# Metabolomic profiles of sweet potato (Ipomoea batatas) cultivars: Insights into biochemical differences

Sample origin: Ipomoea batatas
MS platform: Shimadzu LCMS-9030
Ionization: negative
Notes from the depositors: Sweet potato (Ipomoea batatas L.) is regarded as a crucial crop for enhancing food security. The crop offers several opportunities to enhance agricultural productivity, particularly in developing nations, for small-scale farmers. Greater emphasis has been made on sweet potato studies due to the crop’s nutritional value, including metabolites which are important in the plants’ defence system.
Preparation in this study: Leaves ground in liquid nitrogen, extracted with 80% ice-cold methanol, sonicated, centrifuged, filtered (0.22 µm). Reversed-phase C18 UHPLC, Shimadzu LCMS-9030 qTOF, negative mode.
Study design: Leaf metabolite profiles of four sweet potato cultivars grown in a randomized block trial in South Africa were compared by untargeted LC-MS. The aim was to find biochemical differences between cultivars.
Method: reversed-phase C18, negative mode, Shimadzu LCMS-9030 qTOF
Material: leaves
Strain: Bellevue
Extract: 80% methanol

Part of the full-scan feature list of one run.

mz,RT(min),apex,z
345.0832,1.06,3.6e3,-
137.0241,1.06,1.7e3,-
475.1103,1.06,1.3e3,-
411.0776,1.06,1.1e3,-
335.0541,1.07,1.7e3,-
367.0651,1.07,9.1e2,-
300.0210,1.07,1.1e3,-
423.0584,1.07,9.9e2,-
396.0325,1.08,1.0e3,-
219.0148,1.08,9.4e2,-
273.0021,1.09,2.5e3,-
164.0713,1.09,1.1e3,-
359.0990,1.11,1.6e3,-
463.1096,1.11,1.3e3,-
467.1205,1.11,1.9e3,-
566.1256,1.12,1.4e3,-
473.1312,1.13,9.8e2,-
274.9996,1.13,9.3e2,-
261.0076,1.15,1.0e3,-
383.0606,1.16,9.0e2,-
385.0242,1.18,2.2e3,-
725.1801,1.22,9.0e2,-
417.1997,1.22,1.4e3,-
341.0874,1.23,2.7e3,-
302.0602,1.23,2.5e3,-
311.1352,1.24,2.8e3,-
323.1352,1.25,1.1e3,-
391.0648,1.28,1.3e3,-
420.1450,1.29,1.1e3,-
511.1103,1.29,1.8e3,-
431.1198,1.29,1.0e3,-
498.1626,1.30,1.1e3,-
567.0981,1.35,1.1e3,-
353.6922,1.38,1.0e3,-
353.2369,1.38,1.1e3,-
353.2990,1.39,1.3e3,-
433.0997,1.39,2.2e3,-
218.1034,1.39,3.5e3,-
353.6069,1.39,1.1e3,-
495.9956,1.40,1.6e3,-
353.4924,1.40,1.3e3,-
353.6362,1.40,9.4e2,-
353.7306,1.41,9.3e2,-
371.0920,1.43,1.2e3,-
353.3342,1.43,1.2e3,-
473.0402,1.44,2.1e3,-
179.0350,1.45,1.5e3,-
453.0135,1.46,2.1e3,-
353.3031,1.46,1.3e3,-
370.0868,1.46,3.2e3,-
723.1796,1.46,3.0e3,1
391.0448,1.46,2.9e3,-
465.0667,1.46,1.4e3,-
354.5142,1.46,9.3e2,-
353.5140,1.47,1.7e3,-
329.0882,1.47,1.4e3,-
279.1086,1.47,1.1e3,-
745.1470,1.47,3.5e3,1
760.0968,1.47,1.2e3,-
353.6759,1.48,1.3e3,-
354.4577,1.48,9.1e2,-
354.4332,1.48,9.8e2,-
353.4359,1.48,9.6e2,-
135.0449,1.48,9.4e2,-
353.4808,1.49,1.6e3,-
178.9928,1.49,2.2e3,-
452.0612,1.49,1.5e3,-
354.3446,1.49,9.6e2,-
421.0709,1.50,1.8e3,-
452.0060,1.50,1.5e3,-
367.0674,1.50,1.0e3,-
730.1701,1.51,3.6e3,-
761.1033,1.51,1.3e3,-
353.4091,1.51,1.8e3,-
356.0984,1.51,1.6e3,-
353.6512,1.51,1.2e3,-
411.0468,1.51,1.4e3,-
354.3663,1.51,9.7e2,2
353.6371,1.52,1.6e3,-
443.0579,1.52,1.3e3,-
354.4838,1.52,1.1e3,-
377.0775,1.52,1.0e3,-
437.0417,1.52,1.4e3,-
353.5924,1.52,1.0e3,-
751.1480,1.53,1.5e3,-
731.1707,1.53,1.5e3,-
376.0737,1.53,3.8e3,-
366.0212,1.53,2.2e3,-
367.0162,1.53,1.5e3,-
351.0725,1.53,1.4e3,-
805.2219,1.53,1.1e3,-
549.0961,1.55,1.0e3,-
353.6936,1.56,1.3e3,-
366.0040,1.57,1.1e3,-
387.0004,1.57,1.1e3,-
178.9969,1.59,1.1e3,-
691.1531,1.59,9.8e2,-
497.1312,1.59,1.1e3,-
377.0823,1.60,1.1e3,-
353.2000,1.62,3.0e3,-
